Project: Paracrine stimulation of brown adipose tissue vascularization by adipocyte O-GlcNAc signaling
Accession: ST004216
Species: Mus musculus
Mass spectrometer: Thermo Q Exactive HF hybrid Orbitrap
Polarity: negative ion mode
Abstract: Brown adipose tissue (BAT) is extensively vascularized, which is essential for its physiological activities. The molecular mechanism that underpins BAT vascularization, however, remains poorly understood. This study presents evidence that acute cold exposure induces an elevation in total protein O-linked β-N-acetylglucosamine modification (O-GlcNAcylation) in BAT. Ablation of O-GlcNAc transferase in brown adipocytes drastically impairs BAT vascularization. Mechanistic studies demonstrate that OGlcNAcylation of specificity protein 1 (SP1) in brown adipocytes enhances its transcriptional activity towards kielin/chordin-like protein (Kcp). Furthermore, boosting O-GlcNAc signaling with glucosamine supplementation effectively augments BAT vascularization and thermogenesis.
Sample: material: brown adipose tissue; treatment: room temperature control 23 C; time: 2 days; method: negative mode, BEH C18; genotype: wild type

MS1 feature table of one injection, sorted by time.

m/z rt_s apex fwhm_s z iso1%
365.231 579 2.3e5 2 - -
608.320 579 2.1e5 3 1 32
533.288 579 1.9e5 3 1 25
74.312 579 1.2e5 3 - -
333.220 579 5.3e4 2 - -
482.294 579 2.5e4 4 - -
885.553 579 2.3e4 20 - -
177.040 579 1.2e4 2 - -
408.252 580 2.7e5 3 1 23
603.320 580 1.6e5 3 1 38
680.321 580 1.4e5 2 - -
570.284 580 6.4e4 2 - -
153.085 580 5.6e4 2 - -
514.294 580 5.4e4 3 - -
580.305 580 5.2e4 2 - -
127.324 580 4.7e4 2 - -
309.243 580 3.3e4 4 - -
196.037 580 2.2e4 5 - -
420.252 580 1.7e4 4 - -
303.200 580 1.3e4 3 - -
526.314 581 2.1e5 3 - -
580.326 581 9.9e4 3 - -
120.820 581 9.1e4 2 - -
356.281 581 8.1e4 2 - -
552.309 581 7.5e4 4 1 40
312.254 581 6.8e4 2 - -
458.268 581 6.3e4 4 - -
239.201 581 3.9e4 6 - -
660.254 581 3.7e4 8 - -
486.270 581 3.2e4 5 - -
720.316 581 3.0e4 4 - -
381.232 581 2.5e5 2 - -
131.322 581 1.8e5 3 - -
1049.564 581 1.7e5 2 - -
131.073 581 1.6e5 3 - -
327.233 581 7.0e4 4 1 24
579.321 581 6.5e4 2 - -
525.300 581 5.2e4 3 - -
131.324 581 5.1e4 2 - -
586.316 581 4.4e4 4 - -
